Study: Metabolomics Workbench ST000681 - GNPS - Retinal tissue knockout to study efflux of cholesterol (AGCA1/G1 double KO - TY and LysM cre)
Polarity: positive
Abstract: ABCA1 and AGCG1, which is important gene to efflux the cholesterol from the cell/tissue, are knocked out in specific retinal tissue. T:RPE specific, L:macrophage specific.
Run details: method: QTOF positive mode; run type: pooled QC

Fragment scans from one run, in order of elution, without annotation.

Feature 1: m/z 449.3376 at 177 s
59.0627 → 83.7
301.1397 → 6.0
381.2961 → 4.3
409.2818 → 4.3
413.2666 → 100.0
426.3050 → 4.4
449.3405 → 26.7

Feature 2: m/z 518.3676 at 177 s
159.0643 → 26.1
301.1362 → 3.9
381.3017 → 23.9
413.2652 → 100.0
426.3109 → 3.6
441.3230 → 6.6
449.3395 → 22.0
454.2977 → 9.3
454.3684 → 3.8
473.2527 → 3.7
473.2776 → 9.0
473.3595 → 15.9
518.3713 → 11.0

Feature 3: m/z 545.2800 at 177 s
119.0851 → 9.7
133.0644 → 4.8
183.0419 → 5.4
229.0036 → 10.7
263.1285 → 8.4
307.1173 → 3.8
381.3001 → 3.3
397.2046 → 9.1
411.1787 → 7.0
413.2661 → 8.3
435.1707 → 29.5
531.2756 → 100.0
545.2790 → 10.9

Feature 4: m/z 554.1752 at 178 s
183.0414 → 8.9
223.0629 → 20.5
225.0457 → 4.7
229.0033 → 17.7
263.1273 → 5.2
285.0070 → 8.1
297.0822 → 4.6
299.0604 → 9.8
355.0700 → 35.6
371.1012 → 68.9
379.1074 → 5.7
397.2055 → 8.8
411.1842 → 4.7
413.2635 → 6.1
435.1685 → 49.6
519.1460 → 3.8
531.2753 → 100.0
537.1517 → 6.2
545.2773 → 16.3
545.4022 → 20.9
554.1765 → 12.0

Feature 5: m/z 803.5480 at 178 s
339.2499 → 14.3
355.0701 → 3.7
371.1018 → 5.0
413.2671 → 19.6
531.2724 → 7.4
554.2633 → 9.3
619.4924 → 100.0
803.5554 → 4.4

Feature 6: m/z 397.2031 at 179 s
59.0661 → 17.6
101.0585 → 9.6
119.0289 → 5.4
119.0846 → 65.1
127.0922 → 6.2
133.0649 → 14.2
133.1021 → 6.3
135.0767 → 4.8
135.1175 → 4.8
143.0938 → 8.8
173.0371 → 12.2
175.1435 → 6.2
191.0554 → 6.8
263.1330 → 6.2
267.1158 → 6.7
287.8672 → 5.6
323.3234 → 13.3
351.1989 → 7.2
351.2397 → 100.0
368.2258 → 7.9
368.2608 → 62.0
368.3204 → 12.6
368.3694 → 6.3
379.2944 → 4.8
379.3507 → 6.4
380.3190 → 11.2
391.7928 → 4.9
392.0820 → 6.5

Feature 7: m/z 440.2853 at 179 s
59.0516 → 7.7
87.0453 → 10.7
88.1138 → 5.3
115.0726 → 8.5
159.1098 → 6.4
173.0401 → 7.9
198.9879 → 5.5
203.1286 → 14.2
221.1413 → 5.6
231.1627 → 6.8
263.1232 → 6.9
289.1980 → 6.4
347.2501 → 5.7
351.2367 → 37.5
368.2245 → 6.8
368.2607 → 15.8
368.3396 → 6.9
397.1941 → 16.4
397.2119 → 7.1
397.2855 → 50.5
397.3228 → 8.2
397.3917 → 5.2
405.2838 → 5.9
405.3717 → 24.9
423.2537 → 7.8
423.2943 → 10.7
423.3822 → 7.1
440.2907 → 100.0

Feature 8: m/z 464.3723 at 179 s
74.0967 → 49.4
171.1369 → 8.0
173.1151 → 6.9
198.9931 → 7.7
203.1236 → 6.8
231.1593 → 4.8
289.1942 → 8.0
347.2526 → 6.9
351.2373 → 27.9
351.3023 → 4.9
368.2577 → 14.9
368.2827 → 5.0
395.2649 → 10.5
397.1819 → 9.9
397.2013 → 8.6
397.2684 → 11.0
397.2922 → 5.7
397.3217 → 20.9
405.2834 → 9.2
405.3617 → 12.6
405.3777 → 15.2
415.3080 → 5.3
423.3369 → 4.5
423.3818 → 5.0
440.2854 → 94.5
440.3196 → 100.0
440.3882 → 5.0
440.4194 → 4.4

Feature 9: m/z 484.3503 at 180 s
101.0615 → 10.2
175.1355 → 19.9
203.1286 → 9.3
233.1715 → 6.5
351.2368 → 8.6
368.2258 → 6.1
397.2055 → 8.4
397.2550 → 9.2
399.3708 → 5.7
405.3814 → 11.5
417.3784 → 22.9
435.3793 → 22.5
435.4055 → 6.2
440.2867 → 40.8
440.3186 → 39.2
447.2817 → 6.0
447.3339 → 7.4
453.2349 → 5.6
453.3094 → 42.1
453.4064 → 11.6
464.3773 → 41.1
467.3130 → 11.4
467.3355 → 13.6
470.2505 → 20.8
470.3347 → 100.0
470.3911 → 8.2
470.4159 → 9.5
484.3479 → 74.3

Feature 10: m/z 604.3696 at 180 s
74.0983 → 14.4
217.1436 → 16.7
233.1741 → 10.1
397.2919 → 17.3
397.3552 → 11.2
417.3561 → 25.2
417.3742 → 16.0
423.3642 → 10.5
435.3864 → 11.0
440.2930 → 61.0
440.3211 → 19.1
441.3278 → 10.4
449.4146 → 10.1
453.2986 → 38.4
453.3459 → 12.3
464.3766 → 36.7
467.3206 → 55.7
470.2527 → 13.6
470.3307 → 100.0
484.2531 → 15.0
484.3314 → 50.5
484.3534 → 56.5
484.3825 → 12.7
531.2708 → 17.3
587.3083 → 29.3
587.3359 → 15.7
587.4600 → 12.4
604.3624 → 63.4

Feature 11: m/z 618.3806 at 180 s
88.1118 → 47.6
323.2762 → 10.9
324.2755 → 9.3
397.2947 → 8.1
405.3745 → 7.8
411.3224 → 13.0
417.3725 → 13.3
435.1618 → 7.6
435.3890 → 10.3
440.2991 → 28.8
441.3172 → 12.6
453.3064 → 10.7
453.3805 → 8.0
464.3315 → 8.8
464.3961 → 16.3
467.3201 → 38.2
467.3771 → 9.7
470.3348 → 54.5
484.2990 → 16.1
484.3461 → 55.1
587.3245 → 42.0
587.3651 → 7.8
604.3382 → 46.7
604.3785 → 30.1
604.4261 → 10.8
604.4622 → 37.8
604.5117 → 69.5
618.3781 → 100.0

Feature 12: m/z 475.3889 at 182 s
59.0616 → 8.8
149.0227 → 100.0
181.0533 → 5.8
205.0889 → 11.4
279.0932 → 6.8
279.1576 → 8.6
345.2797 → 6.4
397.3230 → 9.4
415.2751 → 4.4
427.3652 → 6.2
439.3829 → 3.6
444.3852 → 12.4
456.2562 → 10.1
456.3201 → 12.1
456.3441 → 3.7
456.4064 → 59.5
456.4465 → 7.8
475.3861 → 20.8

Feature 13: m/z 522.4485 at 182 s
132.1397 → 32.2
149.0233 → 100.0
184.0719 → 11.3
205.0910 → 6.2
219.0522 → 8.5
251.0446 → 8.8
307.1000 → 8.9
313.2035 → 5.1
328.2165 → 6.5
363.1876 → 7.6
403.3792 → 8.7
419.2232 → 19.2
421.3705 → 5.9
444.2762 → 12.2
444.3460 → 9.1
444.3864 → 16.4
456.3180 → 6.2
456.3611 → 10.0
456.4044 → 81.6
469.4232 → 11.4
475.2170 → 25.7
475.2603 → 12.6
475.2930 → 36.0
475.3187 → 10.8
475.3721 → 46.3
487.4094 → 12.7
505.4255 → 56.9
522.4479 → 23.1

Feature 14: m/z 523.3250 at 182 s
132.1367 → 36.7
149.0229 → 35.6
184.0723 → 17.8
307.1120 → 9.2
381.3666 → 15.4
403.3594 → 12.3
408.4023 → 7.1
415.2507 → 7.1
419.2292 → 12.5
427.3681 → 10.8
439.3652 → 13.7
444.3836 → 19.9
456.2667 → 9.3
456.3331 → 24.3
456.4054 → 100.0
469.4036 → 41.7
475.2051 → 26.7
475.2509 → 9.5
475.2821 → 11.4
475.3157 → 13.3
475.3481 → 11.4
475.3828 → 31.0
487.4069 → 21.2
504.4020 → 7.8
505.4236 → 80.8
505.4651 → 7.9
506.4318 → 9.8
523.3252 → 93.7

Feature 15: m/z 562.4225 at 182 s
104.1077 → 4.1
184.0714 → 25.7
265.2129 → 2.4
363.1724 → 2.5
403.2814 → 2.0
444.3516 → 2.9
451.4092 → 2.5
456.3998 → 7.6
456.4160 → 2.4
456.4416 → 2.3
469.4100 → 3.1
470.4180 → 3.2
475.3032 → 4.3
487.4230 → 2.4
505.4229 → 9.5
506.4290 → 5.5
522.3439 → 2.9
522.3660 → 7.1
522.4321 → 7.7
522.4957 → 2.2
523.3348 → 19.3
523.4198 → 4.8
534.3973 → 2.7
534.4722 → 3.0
535.3472 → 8.2
552.3283 → 2.1
552.4034 → 34.3
562.4210 → 100.0

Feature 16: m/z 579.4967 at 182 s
184.0739 → 8.7
301.1409 → 56.6
456.4078 → 5.8
522.4537 → 3.5
523.3132 → 3.5
523.3350 → 5.3
523.3683 → 3.6
535.3587 → 3.3
552.4039 → 17.5
561.4889 → 8.6
562.4213 → 100.0
562.5041 → 4.9
579.4996 → 6.8

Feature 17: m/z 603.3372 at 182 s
184.0704 → 7.7
189.1095 → 4.1
301.1413 → 100.0
323.2840 → 3.5
456.3945 → 7.7
505.4269 → 4.9
522.3824 → 4.9
523.3306 → 13.8
523.4401 → 4.5
525.4794 → 3.7
535.3550 → 8.9
544.4859 → 3.4
545.2723 → 3.4
552.4033 → 10.5
552.4694 → 6.7
561.4678 → 3.8
561.4985 → 7.9
562.4255 → 94.9
562.4869 → 4.2
562.5117 → 4.3
579.2999 → 10.1
579.3529 → 3.1
579.4268 → 4.6
579.4925 → 24.5
603.3303 → 6.0

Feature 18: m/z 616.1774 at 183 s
151.0747 → 18.3
301.1405 → 5.2
417.3735 → 76.7
482.3766 → 11.1
557.1693 → 3.2
557.3857 → 24.7
562.4236 → 10.7
575.4677 → 3.5
593.3954 → 5.9
593.4755 → 3.6
599.5140 → 3.2
603.5030 → 5.9
610.4317 → 100.0
610.5242 → 3.4
616.1781 → 34.0

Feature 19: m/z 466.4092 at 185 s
133.0852 → 5.1
149.0232 → 100.0
167.0357 → 6.9
175.1319 → 3.6
239.1522 → 4.2
275.2602 → 3.9
279.1606 → 7.8
367.2807 → 8.0
391.2824 → 33.0
395.2611 → 13.0
412.2832 → 19.2
412.4515 → 9.5
449.3777 → 4.5
449.3963 → 6.6
466.4066 → 5.6

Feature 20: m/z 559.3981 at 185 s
59.0621 → 26.9
149.0237 → 35.1
167.0324 → 12.6
175.1369 → 7.5
275.2545 → 4.5
337.2351 → 6.9
367.2715 → 7.1
391.2887 → 59.6
395.2678 → 25.7
395.3225 → 4.3
412.2911 → 31.2
412.3805 → 8.7
412.4535 → 13.8
443.3357 → 4.5
448.3962 → 4.6
449.3831 → 23.8
449.4059 → 8.0
466.2434 → 16.3
466.2854 → 5.8
466.3430 → 9.3
466.3662 → 7.0
466.4099 → 27.1
466.4321 → 4.6
478.2228 → 4.7
478.3471 → 10.6
478.3861 → 100.0
478.4209 → 20.3
559.3902 → 23.4

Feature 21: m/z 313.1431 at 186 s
59.0636 → 3.7
65.0404 → 3.1
91.0549 → 50.0
149.0224 → 100.0
179.1059 → 8.0
179.1131 → 5.3
205.0872 → 24.8
235.1652 → 34.7
313.1469 → 20.4

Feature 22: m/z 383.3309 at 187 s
81.0744 → 3.4
135.0808 → 3.3
149.0235 → 14.2
175.1288 → 6.8
203.1294 → 7.9
205.0891 → 6.2
231.1636 → 7.5
235.1582 → 3.5
235.1728 → 15.7
301.1384 → 39.0
309.2248 → 5.3
313.1400 → 9.8
313.1596 → 6.2
313.2700 → 14.8
313.3327 → 9.7
323.2256 → 21.4
337.2210 → 36.0
341.2357 → 86.7
347.2388 → 3.9
354.2000 → 5.0
354.2549 → 9.8
354.2865 → 5.6
354.3257 → 8.4
354.3490 → 6.6
359.2343 → 6.7
359.2488 → 23.9
365.1843 → 4.0
383.3326 → 100.0

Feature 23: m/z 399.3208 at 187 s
59.0629 → 5.1
149.0260 → 4.0
175.0176 → 5.1
199.0737 → 5.4
205.0844 → 4.2
231.1535 → 4.6
235.1767 → 12.6
247.2398 → 3.7
299.1636 → 7.7
301.1431 → 26.2
313.1477 → 7.7
313.2796 → 4.0
323.2461 → 4.7
327.2297 → 4.3
337.2165 → 8.9
341.2353 → 68.6
354.2560 → 8.9
354.3352 → 4.2
359.2516 → 31.1
364.3298 → 4.5
365.3250 → 7.1
382.2361 → 13.2
382.2538 → 5.1
382.2855 → 22.1
382.3282 → 7.0
383.2248 → 4.1
383.2584 → 29.5
383.3305 → 100.0

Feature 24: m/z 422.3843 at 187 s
133.0890 → 12.1
195.1218 → 9.2
235.1683 → 6.5
301.1423 → 35.5
313.1531 → 19.2
313.2657 → 7.2
323.2238 → 13.3
336.3181 → 8.5
337.2195 → 18.8
341.2359 → 84.0
354.2448 → 7.2
354.3395 → 9.0
359.2477 → 30.9
365.2178 → 8.8
381.3356 → 8.4
382.2448 → 17.5
382.2713 → 15.2
382.2967 → 17.9
382.3368 → 9.4
383.2448 → 17.4
383.2669 → 10.8
383.3280 → 100.0
383.3601 → 10.0
399.2287 → 9.8
399.2531 → 12.8
399.2992 → 19.3
399.3265 → 26.3
405.3583 → 49.5

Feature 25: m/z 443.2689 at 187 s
195.1215 → 6.9
301.1398 → 11.2
309.2119 → 4.5
313.1498 → 5.7
323.2261 → 19.3
327.2238 → 28.5
337.2240 → 8.0
341.2347 → 100.0
342.2422 → 5.2
345.2365 → 13.5
359.2484 → 34.3
382.2343 → 4.4
382.2843 → 4.2
382.3068 → 4.8
383.2533 → 27.0
383.2836 → 3.9
383.3312 → 38.4
399.2238 → 4.6
399.2632 → 7.9
399.3143 → 11.0
401.2519 → 6.2
401.2800 → 5.6
405.3594 → 25.2
422.2687 → 6.7
422.3359 → 8.2
422.3619 → 3.7
422.3864 → 11.5
443.2685 → 55.3

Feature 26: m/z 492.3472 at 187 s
102.1282 → 11.9
301.1432 → 5.2
307.1123 → 6.6
323.2224 → 4.6
327.2216 → 33.7
337.2237 → 4.3
341.2362 → 100.0
342.2337 → 3.8
345.2327 → 18.7
355.2474 → 4.0
359.2498 → 36.2
363.1736 → 10.3
382.2659 → 5.4
383.2526 → 36.0
383.3291 → 34.1
399.2089 → 4.1
399.2370 → 4.3
401.2576 → 9.4
405.3537 → 13.6
419.2365 → 7.4
422.3216 → 5.4
422.3652 → 3.8
426.3182 → 6.5
443.2103 → 5.4
443.2642 → 53.1
443.3269 → 10.7
443.3539 → 10.0
475.2988 → 25.9

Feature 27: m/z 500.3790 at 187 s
251.0464 → 10.3
307.1071 → 29.6
323.2255 → 10.9
327.2191 → 42.2
341.2371 → 100.0
345.2303 → 24.9
359.2408 → 28.5
363.1760 → 39.8
382.2333 → 7.8
383.2520 → 35.3
383.2784 → 7.8
383.3361 → 19.2
399.2359 → 8.7
399.2754 → 9.1
405.3523 → 12.8
419.2369 → 10.3
422.3370 → 8.2
426.3080 → 8.9
443.2669 → 44.3
443.3246 → 17.5
443.3508 → 12.6
475.2946 → 36.3
483.3596 → 10.0
492.2914 → 8.5
492.3414 → 18.0
492.3938 → 16.9
492.4229 → 9.4
500.3812 → 44.3

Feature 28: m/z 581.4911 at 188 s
59.0622 → 49.7
301.1401 → 25.3
307.1121 → 24.4
327.2185 → 47.4
341.2362 → 100.0
345.2283 → 18.1
359.2477 → 36.7
363.1727 → 58.7
382.2816 → 14.8
383.2506 → 20.3
383.3346 → 58.3
399.3062 → 18.3
405.3615 → 33.2
419.2312 → 17.9
422.3972 → 14.8
443.2657 → 50.9
443.2810 → 15.6
443.3260 → 22.5
443.3534 → 22.4
475.3046 → 65.1
483.3560 → 38.4
492.3096 → 27.6
492.3460 → 31.6
492.3926 → 13.8
500.3498 → 14.7
500.3833 → 71.1
564.4315 → 14.0
581.4948 → 16.5

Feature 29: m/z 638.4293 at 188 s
59.0630 → 31.4
165.0916 → 39.0
341.2417 → 4.9
431.3903 → 100.0
443.2770 → 3.1
475.2920 → 3.1
500.3865 → 3.3
581.3433 → 3.3
581.4566 → 7.3
607.4222 → 13.1
624.4519 → 62.4
638.4295 → 69.6

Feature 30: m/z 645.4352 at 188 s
165.0902 → 10.6
301.1410 → 41.4
341.2384 → 4.6
367.2730 → 3.1
431.3895 → 87.0
475.2955 → 3.7
500.3544 → 3.6
581.4603 → 8.8
607.4313 → 11.2
624.3591 → 3.1
624.4478 → 51.8
638.2966 → 6.7
638.4266 → 100.0
